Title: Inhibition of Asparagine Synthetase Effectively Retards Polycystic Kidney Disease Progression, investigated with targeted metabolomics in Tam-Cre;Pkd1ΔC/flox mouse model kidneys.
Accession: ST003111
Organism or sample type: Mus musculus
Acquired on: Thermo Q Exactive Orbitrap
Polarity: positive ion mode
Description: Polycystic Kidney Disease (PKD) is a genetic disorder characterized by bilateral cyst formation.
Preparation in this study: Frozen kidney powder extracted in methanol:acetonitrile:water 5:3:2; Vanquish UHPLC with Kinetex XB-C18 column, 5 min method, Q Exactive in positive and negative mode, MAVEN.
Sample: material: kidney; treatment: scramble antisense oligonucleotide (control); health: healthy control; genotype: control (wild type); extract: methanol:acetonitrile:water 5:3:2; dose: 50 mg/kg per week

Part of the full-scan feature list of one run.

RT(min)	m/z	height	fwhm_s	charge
1.77	313.139	2.8e5	1	-
1.77	204.123	2.3e5	2	-
1.77	356.960	2.2e5	1	-
1.77	338.135	2.1e5	1	-
1.77	398.994	1.8e5	1	-
1.77	326.087	1.8e5	1	-
1.77	348.070	1.1e5	3	-
1.77	360.202	1.0e5	1	-
1.78	295.129	1.2e6	1	1
1.78	287.160	5.1e5	1	-
1.78	357.968	5.0e5	1	-
1.78	314.181	4.8e5	1	-
1.78	236.055	4.1e5	1	-
1.78	319.138	4.0e5	2	-
1.78	197.128	3.8e5	1	-
1.78	318.191	3.6e5	1	-
1.78	180.102	3.0e5	1	-
1.78	328.223	2.4e5	1	-
1.78	282.083	2.1e5	1	-
1.78	165.055	1.9e5	3	-
1.78	280.048	1.8e5	1	-
1.78	285.004	1.7e5	1	-
1.78	262.118	1.6e5	2	-
1.78	202.053	1.4e5	3	-
1.78	200.092	1.2e5	2	-
1.78	302.207	1.2e5	2	-
1.78	235.108	9.1e4	1	-
1.78	158.118	8.7e4	1	-
1.78	171.065	7.5e4	2	-
1.78	439.101	7.4e4	2	-
1.78	251.048	1.5e6	1	-
1.78	305.077	1.4e6	1	-
1.78	273.192	9.8e5	1	-
1.78	328.103	9.5e5	1	-
1.78	327.201	7.9e5	1	-
1.78	152.071	7.5e5	1	-
1.78	346.176	6.4e5	1	-
1.78	349.183	6.3e5	1	-
1.78	309.108	6.0e5	1	-
1.78	226.071	6.0e5	1	-
1.78	606.314	4.4e5	1	-
1.78	276.126	3.5e5	1	-
1.78	230.102	3.3e5	2	-
1.78	282.145	3.1e5	1	-
1.78	332.218	2.5e5	2	-
1.78	232.064	2.4e5	1	-
1.78	99.081	2.0e5	3	-
1.78	157.086	1.4e5	6	-
1.78	262.165	1.4e5	2	-
1.78	350.086	1.2e5	2	-
1.78	141.091	1.1e5	6	-
1.78	212.092	1.1e5	1	-
1.78	326.171	9.8e4	1	-
1.78	157.084	9.2e4	2	-
1.79	263.139	1.5e6	2	1
1.79	182.081	1.0e6	1	-
1.79	633.537	9.6e5	1	-
1.79	151.039	5.5e5	1	-
1.79	358.207	5.5e5	1	-
1.79	427.171	5.2e5	1	-
1.79	250.074	4.8e5	1	-
1.79	262.111	3.9e5	1	-
1.79	443.250	3.3e5	1	-
1.79	204.087	3.0e5	2	-
1.79	283.129	2.5e5	2	-
1.79	234.079	2.4e5	2	-
1.79	346.197	2.3e5	1	-
1.79	363.162	2.0e5	1	-
1.79	234.134	1.9e5	2	-
1.79	312.165	1.8e5	1	-
1.79	211.058	1.6e5	1	-
1.79	135.102	1.3e5	2	-
1.79	187.096	1.1e5	8	-
1.79	377.145	1.8e6	1	1
1.79	227.128	1.3e6	1	-
1.79	209.117	9.0e5	2	1
1.79	217.097	8.4e5	1	-
1.79	302.150	7.8e5	1	-
1.79	633.738	7.8e5	1	-
1.79	406.207	6.2e5	2	-
1.79	371.227	5.9e5	1	-
1.79	393.209	5.8e5	1	-
1.79	120.045	5.3e5	2	-
1.79	791.921	5.2e5	1	-
1.79	633.337	4.9e5	1	-
1.79	633.938	4.6e5	1	-
1.79	791.670	4.6e5	1	-
1.79	358.113	4.1e5	1	-
1.79	411.162	3.7e5	1	-
1.79	217.122	3.1e5	1	-
1.79	266.139	3.1e5	1	-
1.79	306.137	2.8e5	2	-
1.79	389.217	2.6e5	1	-
1.79	203.128	1.9e5	1	-
1.79	324.071	1.8e5	1	-
1.79	191.107	1.7e5	5	-
1.79	285.144	1.5e5	1	-
1.79	403.254	1.1e5	1	-
1.79	177.164	1.1e5	1	-
1.79	522.100	1.0e5	2	-
1.79	306.101	9.8e4	2	-
1.80	656.355	1.1e6	1	-
1.80	656.154	9.9e5	1	-
1.80	819.941	7.8e5	1	-
1.80	655.954	7.6e5	1	-
1.80	437.238	6.2e5	1	-
1.80	819.690	5.4e5	1	2
1.80	185.081	5.0e5	1	-
1.80	402.233	4.5e5	1	-
1.80	110.522	4.3e5	4	-
1.80	417.118	4.3e5	1	-
1.80	189.127	4.1e5	1	-
1.80	380.181	3.9e5	1	-
1.80	415.254	3.7e5	1	-
1.80	283.165	3.2e5	1	-
1.80	164.038	3.1e5	2	-
1.80	338.087	3.0e5	1	-
1.80	138.055	2.8e5	1	-
1.80	360.213	2.3e5	2	-
1.80	347.134	2.2e5	1	-
1.80	156.102	2.1e5	2	-
1.80	425.239	1.7e5	1	-
1.80	249.116	1.2e5	2	-
1.80	188.092	1.2e5	2	-
1.80	211.097	1.1e5	3	-
1.80	173.117	9.0e4	1	-
1.80	167.070	8.8e4	2	-
1.80	288.181	8.6e4	1	-
1.80	173.081	8.3e4	4	-
1.80	112.520	8.0e4	4	-
1.80	476.307	1.8e6	1	1
1.80	279.170	1.2e6	1	1
1.80	207.138	5.8e5	2	-
1.80	656.555	5.1e5	1	-
1.80	446.260	4.8e5	1	-
1.80	481.262	4.2e5	1	-
1.80	459.280	3.8e5	1	-
1.80	130.159	3.5e5	1	-
1.80	314.087	3.4e5	1	-
1.80	234.007	2.6e5	1	-
1.80	309.144	2.6e5	2	-
1.80	259.165	2.4e5	1	-
1.80	244.097	2.2e5	1	-
1.80	320.116	2.1e5	2	-
1.80	199.096	1.5e5	6	-
1.80	328.187	1.5e5	3	-
1.80	399.260	1.3e5	1	-
1.80	330.227	8.6e4	2	-
1.80	520.333	1.3e6	1	1
1.80	155.107	9.0e5	1	-
1.80	280.121	7.6e5	1	-
1.80	99.014	6.1e5	4	-
1.80	497.134	5.7e5	1	-
1.80	296.160	4.5e5	1	-
1.80	202.107	4.4e5	1	-
1.80	445.302	4.2e5	1	-
1.80	231.134	3.8e5	1	-
1.80	401.181	3.8e5	3	-
1.80	269.150	3.7e5	2	-
1.80	166.086	3.7e5	1	-
1.80	503.306	3.6e5	1	-
1.80	525.288	3.4e5	1	-
1.80	158.081	2.9e5	2	-
1.80	490.286	2.7e5	1	-
1.80	192.069	2.7e5	2	-
1.80	267.098	2.6e5	2	-
1.80	191.143	2.6e5	2	-
1.80	244.064	2.3e5	1	-
1.80	137.096	2.0e5	2	-
1.80	396.169	2.0e5	1	-
1.80	369.165	2.0e5	1	-
1.80	127.112	2.0e5	1	-
1.80	289.165	1.9e5	2	-
1.80	359.170	1.5e5	1	-
1.80	343.138	1.4e5	2	-
1.80	311.146	1.4e5	1	-
1.80	274.074	1.4e5	2	-
1.80	326.135	1.3e5	1	-
1.80	242.102	1.1e5	2	-
1.80	219.102	1.0e5	2	-
1.81	289.139	1.3e6	1	1
1.81	461.108	1.3e6	1	1
1.81	564.359	1.1e6	1	1
1.81	608.385	9.1e5	1	-
1.81	134.060	7.7e5	1	-
1.81	276.126	6.9e5	1	-
1.81	265.118	4.8e5	1	-
1.81	403.196	4.7e5	2	-
1.81	356.116	3.9e5	1	-
1.81	285.085	3.8e5	1	-
1.81	236.095	3.4e5	1	-
1.81	209.154	3.1e5	5	-
1.81	358.129	2.9e5	1	-
1.81	303.101	2.7e5	1	-
1.81	568.203	2.7e5	1	-
1.81	227.164	2.5e5	2	-
1.81	316.212	2.4e5	2	-
1.81	315.228	2.1e5	2	-
1.81	206.081	2.1e5	1	-
1.81	204.069	2.0e5	2	-
1.81	197.117	2.0e5	2	-
1.81	318.181	1.9e5	2	-
1.81	198.112	1.8e5	4	-
1.81	251.128	1.6e5	4	-
1.81	233.081	1.6e5	1	-
1.81	264.090	1.5e5	2	-
1.81	244.118	1.4e5	5	-
1.81	425.178	1.3e5	1	-
1.81	255.123	1.2e5	1	-
1.81	273.097	1.0e5	2	-
1.81	279.134	1.8e6	1	1
1.81	243.134	1.1e6	1	-
1.81	232.118	1.0e6	2	-
1.81	238.107	9.9e5	1	-
1.81	652.412	9.4e5	1	-
1.81	416.264	7.6e5	2	1
1.81	379.249	5.7e5	1	-
1.81	270.170	5.3e5	1	-
1.81	222.076	4.7e5	1	-
1.81	225.112	4.5e5	2	-
1.81	193.122	4.3e5	3	-
1.81	340.209	4.2e5	1	-
1.81	304.212	4.0e5	1	-
1.81	147.044	4.0e5	1	-
1.81	211.133	3.9e5	5	-
1.81	225.160	3.8e5	2	-
1.81	373.149	3.5e5	1	-
1.81	326.181	3.4e5	1	-
1.81	237.185	3.3e5	1	-
1.81	303.155	3.1e5	2	-
1.81	269.175	2.9e5	2	-
1.81	253.144	2.7e5	6	-
1.81	243.123	2.5e5	3	-
1.81	228.123	2.4e5	3	-
1.81	331.138	2.0e5	2	-
1.81	201.112	2.0e5	4	-
1.81	269.139	1.9e5	6	-
1.81	276.090	1.5e5	2	-
1.81	189.091	1.5e5	2	-
1.81	420.223	1.4e5	1	-
1.81	179.107	1.4e5	5	-
1.81	163.112	1.2e5	1	-
1.81	151.075	1.2e5	6	-
1.82	372.238	1.3e6	1	-
1.82	245.150	1.2e6	2	1
1.82	275.106	9.5e5	1	-
1.82	256.118	6.5e5	2	-
1.82	362.222	5.6e5	1	-
1.82	370.735	4.5e5	1	-
1.82	392.748	4.4e5	1	-
1.82	342.202	4.1e5	1	-
1.82	250.111	3.6e5	2	-
1.82	479.191	3.0e5	1	-
1.82	399.165	2.7e5	2	-
1.82	288.127	2.0e5	2	-
1.82	262.129	1.9e5	2	-
1.82	271.154	1.8e5	4	-
1.82	338.171	1.6e5	1	-
1.82	345.155	1.6e5	1	-
1.82	130.050	1.6e5	4	-
1.82	376.269	1.2e5	1	-
1.82	189.148	1.2e5	1	-
1.82	143.107	1.1e5	3	-
1.82	257.081	1.2e6	1	1
1.82	203.110	7.1e5	1	-
1.82	215.125	5.7e5	1	-
1.82	423.275	5.3e5	1	-
1.82	329.159	5.3e5	83	-
1.82	177.055	5.1e5	1	-
1.82	254.102	5.0e5	3	-
1.82	387.201	4.6e5	2	-
1.82	337.139	4.2e5	1	-
1.82	445.288	3.8e5	1	-
1.82	165.091	3.7e5	2	-
1.82	211.169	3.6e5	1	-
1.82	384.235	3.4e5	1	-
1.82	436.773	2.9e5	2	-
1.82	380.191	2.9e5	1	-
1.82	341.973	2.8e5	2	-
1.82	207.102	2.4e5	2	-
1.82	369.191	2.2e5	2	-
1.82	171.138	2.0e5	2	-
1.82	392.254	1.8e5	1	-
1.82	193.159	1.7e5	3	-
1.82	183.138	1.7e5	2	-
1.82	265.143	1.7e5	3	-
1.82	253.180	1.6e5	2	-
1.82	274.128	1.6e5	2	-
1.82	235.169	1.5e5	2	-
1.82	272.186	1.5e5	2	-
1.82	239.175	1.4e5	2	-
1.83	913.213	9.2e5	1	2
1.83	475.247	7.8e5	1	-
1.83	450.139	7.3e5	1	-
1.83	323.109	6.1e5	1	-
1.83	272.132	6.0e5	1	-
1.83	912.962	5.8e5	1	2
1.83	277.118	5.8e5	2	-
1.83	376.150	5.6e5	1	-
1.83	260.149	5.6e5	3	-
1.83	379.211	4.5e5	1	-
1.83	170.118	3.8e5	1	-
1.83	183.102	3.4e5	5	-
1.83	380.043	2.6e5	1	-
1.83	361.222	2.5e5	16	-
1.83	225.149	2.4e5	4	-
1.83	218.102	2.3e5	2	-
1.83	223.133	2.3e5	4	-
1.83	271.060	2.2e5	1	-
1.83	185.117	2.2e5	6	-
1.83	941.186	1.9e5	2	-
1.83	435.129	1.8e5	1	-
1.83	222.112	1.7e5	4	-
1.83	221.154	1.7e5	4	-
1.83	149.023	1.7e5	1	-
1.83	304.121	1.5e5	2	-
1.83	516.315	1.5e5	2	-
1.83	423.162	1.4e5	2	-
1.83	286.110	9.3e4	2	-
1.83	162.055	1.6e6	2	-
1.83	252.087	1.2e6	2	1
1.83	175.148	1.2e6	2	-
1.83	275.011	1.1e6	2	-
1.83	158.523	9.2e5	1	-
1.83	368.134	7.6e5	1	-
1.83	413.043	6.1e5	1	-
1.83	212.012	5.9e5	2	-
1.83	258.134	5.7e5	2	-
1.83	240.123	5.5e5	3	-
1.83	213.142	5.5e5	2	-
1.83	177.164	5.0e5	1	-
1.83	231.022	4.9e5	2	-
1.83	167.107	4.8e5	4	-
1.83	279.990	4.7e5	2	-
1.83	319.139	4.3e5	1	-
1.83	195.102	4.0e5	2	-
1.83	363.238	3.9e5	3	-
1.83	319.126	3.3e5	2	-
1.83	316.038	3.2e5	1	-
1.83	118.065	3.2e5	2	-
1.83	255.134	3.0e5	1	-
1.83	320.009	2.9e5	1	-
1.83	170.985	2.8e5	2	-
1.83	385.186	2.7e5	4	-
1.83	152.071	2.6e5	1	-
1.83	235.133	2.6e5	4	-
1.83	188.996	2.5e5	2	-
1.83	577.367	2.5e5	1	-
1.83	248.095	2.5e5	1	-
1.83	211.108	2.4e5	1	-
1.83	169.086	2.3e5	5	-
1.83	213.185	2.0e5	1	-
1.83	232.154	1.8e5	2	-
1.83	149.096	1.7e5	4	-
1.83	219.138	1.6e5	3	-
1.83	555.353	1.5e5	1	-
1.83	247.133	1.3e5	1	-
1.83	267.159	1.3e5	3	-
1.83	173.132	1.2e5	2	-
1.83	346.132	1.2e5	2	-
1.83	293.022	1.1e5	2	-
1.83	287.149	1.0e5	4	-
1.83	155.070	9.8e4	10	-
1.84	389.217	1.4e6	1	-
1.84	227.128	8.2e5	2	-
1.84	241.107	7.2e5	1	-
1.84	218.211	6.9e5	1	-
1.84	174.022	6.0e5	2	-
1.84	176.038	6.0e5	1	-
1.84	113.096	6.0e5	1	-
1.84	262.111	5.6e5	2	-
1.84	214.107	4.7e5	2	-
1.84	230.139	4.4e5	2	-
1.84	196.097	4.3e5	2	-
1.84	223.097	4.2e5	2	-
1.84	263.089	4.1e5	1	-
1.84	585.080	3.8e5	1	-
1.84	224.092	3.1e5	2	-
1.84	90.008	2.9e5	5	-
1.84	279.159	2.9e5	2	-
1.84	471.090	2.8e5	2	-
1.84	177.091	2.7e5	1	-
1.84	153.091	2.4e5	4	-
1.84	281.175	2.3e5	2	-
1.84	205.086	2.2e5	1	-
1.84	195.174	2.1e5	1	-
1.84	224.041	2.1e5	1	-
1.84	366.176	2.0e5	1	-
1.84	212.128	2.0e5	4	-
1.84	385.220	1.7e5	2	-
1.84	151.112	1.6e5	5	-
1.84	163.075	1.6e5	3	-
1.84	310.978	1.5e5	1	-
1.84	334.132	1.5e5	3	-
1.84	941.086	1.4e5	2	-
1.84	283.154	1.4e5	4	-
1.84	285.170	1.3e5	2	-
1.84	102.092	1.2e5	5	-
1.84	183.988	1.2e5	4	-
1.84	378.176	1.0e5	2	-
